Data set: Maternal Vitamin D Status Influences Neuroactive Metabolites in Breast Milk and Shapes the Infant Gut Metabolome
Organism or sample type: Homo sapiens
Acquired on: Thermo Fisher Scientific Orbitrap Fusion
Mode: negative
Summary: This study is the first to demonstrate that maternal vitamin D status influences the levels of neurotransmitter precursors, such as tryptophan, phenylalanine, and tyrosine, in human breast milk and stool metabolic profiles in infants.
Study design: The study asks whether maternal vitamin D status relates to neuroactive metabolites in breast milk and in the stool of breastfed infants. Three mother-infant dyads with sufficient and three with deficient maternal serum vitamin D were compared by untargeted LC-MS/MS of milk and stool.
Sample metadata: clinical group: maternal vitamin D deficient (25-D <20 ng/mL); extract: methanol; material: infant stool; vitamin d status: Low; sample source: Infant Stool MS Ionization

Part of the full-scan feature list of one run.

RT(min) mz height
30.73 362.9562 7.8e4
30.73 318.9907 3.5e4
30.78 100.9335 9.1e4
30.78 362.9554 6.8e4
30.79 318.9684 3.2e4
30.84 100.9335 7.0e4
30.84 362.9859 3.3e4
30.84 112.9855 2.2e4
30.87 318.9705 3.2e4
30.87 202.0716 2.3e4
30.89 362.9824 4.8e4
30.90 144.9234 1.2e5
30.90 100.9335 1.1e5
30.90 112.9855 2.8e4
30.92 116.9284 1.1e5
30.92 362.9559 7.5e4
30.92 318.9687 3.3e4
30.93 318.9908 3.2e4
31.01 100.9335 8.6e4
31.02 202.0715 2.3e4
31.04 362.9815 4.7e4
31.04 318.9901 2.5e4
31.10 100.9335 5.3e4
31.12 318.9907 2.9e4
31.13 116.9284 9.7e4
31.13 600.5205 2.0e4
31.13 318.9686 3.5e4
31.14 100.9335 7.7e4
31.18 100.9335 7.5e4
31.18 362.9561 5.1e4
31.20 617.4817 1.1e5
31.20 519.3907 3.4e4
31.20 318.9908 2.4e4
31.20 362.9886 2.1e4
31.21 318.9686 3.5e4
31.21 318.9704 3.2e4
31.25 144.9234 1.2e5
31.25 100.9335 9.6e4
31.25 362.9557 6.6e4
31.25 132.9234 4.8e4
31.25 117.0192 4.3e4
31.25 112.9855 2.8e4
31.29 115.9206 1.3e5
31.30 116.9284 1.1e5
31.30 132.9234 4.2e4
31.30 318.9903 3.4e4
31.35 318.9688 3.6e4
31.37 395.1892 3.0e4
31.37 318.9921 3.0e4
31.41 116.9284 9.9e4
31.41 100.9335 8.1e4
31.41 112.9855 2.7e4
31.43 116.9284 1.1e5
31.44 100.9335 7.2e4
31.48 115.9207 1.2e5
31.50 100.9335 1.2e5
31.51 115.9206 1.3e5
31.51 362.9556 8.2e4
31.51 362.9473 2.3e4
31.51 101.9336 2.2e4
31.52 362.9821 5.8e4
31.52 132.9234 5.3e4
31.52 117.0192 4.7e4
31.52 112.9855 3.7e4
31.52 364.9170 2.5e4
31.52 361.0369 2.3e4
31.53 100.9335 1.1e5
31.55 318.9683 4.6e4
31.56 362.9828 7.3e4
31.56 318.9906 4.0e4
31.61 158.0823 3.5e4
31.61 112.9855 2.9e4
31.64 144.9234 1.4e5
31.64 362.9562 7.7e4
31.64 112.9855 3.2e4
31.65 101.9336 2.1e4
31.70 100.9335 1.3e5
31.70 132.9234 5.4e4
31.71 362.9556 7.7e4
31.73 115.9206 1.4e5
31.75 132.9234 5.4e4
31.75 116.9208 2.3e4
31.78 116.9284 1.3e5
31.79 318.9688 3.9e4
31.81 318.9906 3.9e4
31.83 116.9286 1.1e5
31.85 132.9234 5.9e4
31.87 144.9235 1.4e5
31.87 100.9335 1.3e5
31.90 116.9284 1.4e5
31.90 362.9828 6.8e4
31.90 576.9556 5.6e4
31.90 318.9684 3.5e4
31.90 593.4055 2.5e4
31.94 318.9687 4.3e4
31.95 132.9234 6.4e4
31.95 117.0192 5.9e4
31.95 101.9336 2.3e4
31.99 362.9560 8.0e4
31.99 362.9825 7.9e4
31.99 318.9703 4.3e4
31.99 318.9907 3.7e4
31.99 471.2421 3.0e4
32.00 100.9335 1.3e5
32.02 144.9235 1.1e5
32.04 116.9284 1.3e5
32.04 100.9335 8.4e4
32.04 362.9585 4.2e4
32.06 100.9336 9.1e4
32.08 100.9335 1.4e5
32.08 144.9234 1.4e5
32.08 134.8946 8.5e4
32.08 362.9828 7.0e4
32.08 176.8433 5.8e4
32.08 117.0192 4.7e4
32.08 180.8401 3.4e4
32.08 144.0666 2.3e4
32.09 178.8430 5.5e4
32.10 144.9234 1.1e5
32.14 101.9337 2.2e4
32.15 362.9586 5.1e4
32.15 318.9916 3.9e4
32.15 429.2131 2.8e4
32.16 362.9558 6.1e4
32.16 178.8404 4.1e4
32.16 519.3908 2.9e4
32.16 136.8916 2.5e4
32.17 134.8946 9.4e4
32.21 132.9234 6.3e4
32.22 362.9828 5.9e4
32.23 455.2472 8.7e4
32.23 617.4817 6.0e4
32.24 362.9583 5.7e4
32.24 362.9867 2.7e4
32.25 362.9556 7.2e4
32.25 318.9681 4.0e4
32.25 318.9907 3.6e4
32.26 576.9557 5.7e4
32.26 134.8946 7.4e4
32.26 117.0192 4.4e4
32.27 100.9335 1.2e5
32.30 116.9285 1.3e5
32.31 100.9335 1.3e5
32.31 132.9234 6.2e4
32.34 318.9906 3.5e4
32.35 100.9335 1.0e5
32.35 362.9827 4.8e4
32.35 132.9234 4.6e4
32.35 117.0192 3.1e4
32.38 318.9685 3.9e4
32.39 471.2421 3.8e4
32.39 318.9706 3.7e4
32.43 115.9207 1.3e5
32.45 409.2049 3.5e4
32.47 100.9335 1.3e5
32.47 112.9855 3.0e4
32.47 116.9284 1.4e5
32.47 132.9234 5.4e4
32.49 318.9906 3.1e4
32.50 117.0192 6.7e4
32.50 144.0666 2.5e4
32.59 362.9827 5.3e4
32.59 318.9704 2.4e4
32.59 132.9234 5.0e4
32.62 362.9562 7.7e4
32.62 318.9688 3.4e4
32.63 116.9286 1.2e5
32.65 115.9207 1.4e5
32.65 132.9234 5.3e4
32.65 318.9905 3.0e4
32.68 100.9335 1.3e5
32.70 362.9867 3.1e4
32.70 101.9336 2.2e4
32.70 362.9562 6.0e4
32.70 318.9685 2.7e4
32.71 144.9234 1.3e5
32.72 115.9207 9.8e4
32.77 144.9234 1.2e5
32.79 576.9557 6.5e4
32.79 362.9828 5.6e4
32.79 318.9906 3.2e4
32.79 144.9234 1.4e5
32.79 100.9335 1.1e5
32.79 132.9234 5.2e4
32.80 362.9558 6.4e4
32.80 318.9687 4.2e4
32.81 117.0192 4.4e4
32.81 362.9800 3.3e4
32.82 456.2506 2.6e4
32.86 132.9234 5.2e4
32.88 318.9685 4.6e4
32.88 325.1840 2.3e4
32.90 116.9284 1.3e5
32.93 112.9855 3.4e4
32.94 362.9556 5.7e4
32.94 132.9234 5.1e4
32.95 362.9823 4.4e4
32.95 318.9905 3.2e4
32.96 202.0714 2.4e4
32.97 455.2472 1.1e5
32.97 576.9557 7.9e4
32.97 617.4818 7.2e4
32.97 158.0823 4.9e4
32.97 134.8946 4.8e4
32.97 471.2421 4.4e4
32.97 318.9686 4.3e4
32.97 519.3908 3.1e4
32.97 418.9731 2.7e4
32.97 144.0666 2.4e4
32.97 473.2826 2.1e4
32.99 100.9336 6.7e4
33.01 100.9335 1.4e5
33.01 101.9337 2.4e4
33.02 132.9234 5.8e4
33.05 318.9921 2.3e4
33.05 117.0192 5.6e4
33.08 202.0711 2.1e4
33.10 576.9557 7.4e4
33.10 116.9285 1.2e5
33.10 362.9557 5.1e4
33.11 115.9206 1.3e5
33.11 112.9855 2.3e4
33.13 115.9206 1.2e5
33.15 132.9234 3.9e4
33.16 144.9234 1.1e5
33.16 362.9828 3.7e4
33.16 455.2472 7.8e4
33.16 617.4818 6.1e4
33.16 471.2421 3.2e4
33.17 115.9206 1.1e5
33.20 100.9335 9.0e4
33.20 117.0192 3.2e4
33.21 132.9234 4.2e4
33.23 116.9284 1.2e5
33.25 117.0192 6.5e4
33.25 112.9855 3.1e4
33.27 362.9560 3.5e4
33.28 134.8946 3.5e4
33.28 362.9827 2.8e4
33.28 362.9800 2.3e4
33.30 202.0714 2.1e4
33.32 318.9905 2.3e4
33.36 362.9571 3.3e4
33.36 576.9556 5.2e4
33.36 471.2421 3.2e4
33.41 362.9833 2.2e4
33.44 100.9335 9.4e4
33.44 117.0192 4.8e4
33.46 202.0712 2.5e4
33.49 116.9284 8.9e4
33.49 576.9556 5.2e4
33.50 158.0823 5.3e4
33.50 112.9855 3.2e4
33.50 144.0666 2.5e4
33.53 168.9894 1.2e5
33.54 362.9565 2.3e4
33.56 115.9206 8.0e4
33.56 455.2471 6.4e4
33.56 617.4816 6.2e4
33.56 471.2421 3.3e4
33.59 100.9335 5.4e4
33.61 134.8946 2.1e4
33.61 100.9335 3.6e4
33.62 115.9206 7.1e4
33.66 116.9284 5.9e4
33.69 100.9335 5.1e4
33.69 117.0192 3.9e4
33.69 202.0715 2.4e4
33.71 100.9335 4.3e4
33.74 116.9284 5.9e4
33.76 117.0192 4.8e4
33.77 144.9234 7.6e4
33.77 100.9335 5.9e4
33.77 112.9855 2.6e4
33.78 116.9284 7.9e4
33.78 158.0823 5.2e4
33.78 144.0666 2.3e4
33.79 455.2472 7.7e4
33.79 617.4817 7.0e4
33.79 115.9206 6.9e4
33.79 576.9556 4.8e4
33.79 471.2421 3.2e4
33.79 519.3907 2.5e4
33.79 362.9560 2.4e4
33.83 202.0846 2.2e4
33.85 115.9206 4.1e4
33.87 100.9335 8.1e4
33.87 117.0192 6.5e4
33.87 116.9284 6.5e4
33.87 462.9631 6.0e4
33.87 158.0823 4.4e4
33.87 455.2472 4.4e4
33.87 144.0666 2.3e4
33.87 112.9855 2.2e4
33.90 117.0192 4.8e4
33.90 158.0823 2.9e4
33.96 168.9893 1.4e5
33.96 576.9556 5.8e4
33.96 473.2825 2.1e4
33.96 212.9792 1.3e5
33.96 462.9631 7.7e4
33.96 455.2471 7.7e4
33.96 116.9284 7.7e4
33.96 617.4817 7.3e4
33.96 115.9206 6.9e4
33.96 144.9234 6.0e4
33.96 158.0823 5.3e4
33.96 100.9335 4.9e4
33.96 117.0192 4.0e4
33.96 471.2421 3.8e4
33.96 144.0666 2.2e4
33.99 202.0718 2.1e4
34.00 202.0713 2.7e4
34.02 116.9284 5.8e4
34.02 100.9335 4.0e4
34.06 144.9234 5.5e4
34.07 212.9792 1.4e5
34.07 117.0192 4.2e4
34.07 158.0823 2.7e4
34.10 116.9284 5.2e4
34.13 100.9335 3.7e4
34.14 202.0713 2.4e4
34.17 212.9792 1.3e5
34.17 116.9284 6.6e4
34.17 117.0192 4.0e4
34.18 617.4817 7.0e4
34.18 158.0823 3.0e4
34.19 455.2472 5.7e4
34.19 519.3907 2.7e4
34.19 362.9556 2.1e4
34.23 144.9234 5.8e4
34.23 117.0192 5.6e4
34.23 455.2472 4.7e4
34.23 158.0823 3.4e4
34.23 471.2421 2.9e4
34.23 144.0666 2.2e4
34.23 112.9854 2.1e4
34.25 115.9206 6.3e4
34.26 202.0718 2.5e4
34.27 144.9234 7.2e4
34.27 100.9335 6.3e4
34.32 144.9234 4.6e4
34.33 115.9206 5.8e4
34.34 576.9556 3.3e4
34.35 116.9284 5.8e4
34.35 100.9335 5.2e4
34.35 117.0192 4.1e4
34.37 115.9206 5.5e4
34.40 117.0192 4.6e4
34.40 158.0823 3.4e4
34.44 116.9284 6.6e4
34.44 115.9206 6.1e4
34.44 617.4817 6.0e4
34.44 455.2471 4.2e4
34.44 519.3907 2.0e4
34.46 100.9335 5.8e4
34.46 158.0823 4.9e4
34.46 112.9855 2.9e4
34.46 144.0666 2.6e4
34.46 177.0405 2.2e4
34.49 116.9284 5.2e4
34.50 202.0845 2.2e4
34.52 116.9284 7.9e4
34.52 117.0192 4.1e4
34.53 100.9335 7.2e4
34.53 471.2421 3.7e4
34.55 132.9234 2.2e4
34.55 362.9559 2.2e4
34.57 202.0711 2.5e4
34.59 576.9557 4.8e4
34.65 168.9894 1.1e5
34.65 158.0823 3.5e4
34.65 576.9557 3.0e4
34.65 117.0192 2.7e4
34.66 144.9234 6.6e4
34.66 100.9335 5.3e4
34.66 132.9234 2.1e4
34.67 202.0715 2.1e4
34.71 115.9206 6.5e4
34.73 618.4841 3.0e4
34.73 519.3907 2.4e4
34.74 116.9284 9.2e4
34.74 144.9234 8.1e4
34.74 100.9335 7.0e4
34.74 117.0192 4.5e4
34.74 132.9234 2.6e4
34.77 115.9206 7.3e4
34.79 116.9284 1.1e5
34.79 100.9335 9.0e4
34.79 462.9632 8.3e4
34.79 617.4817 6.2e4
34.79 158.0823 5.9e4
34.79 455.2471 4.4e4
34.79 576.9556 3.8e4
34.79 112.9855 3.7e4
34.79 177.0405 3.2e4
34.79 471.2421 2.9e4
34.79 362.9557 2.8e4
34.79 144.0666 2.6e4
34.79 178.8430 2.6e4
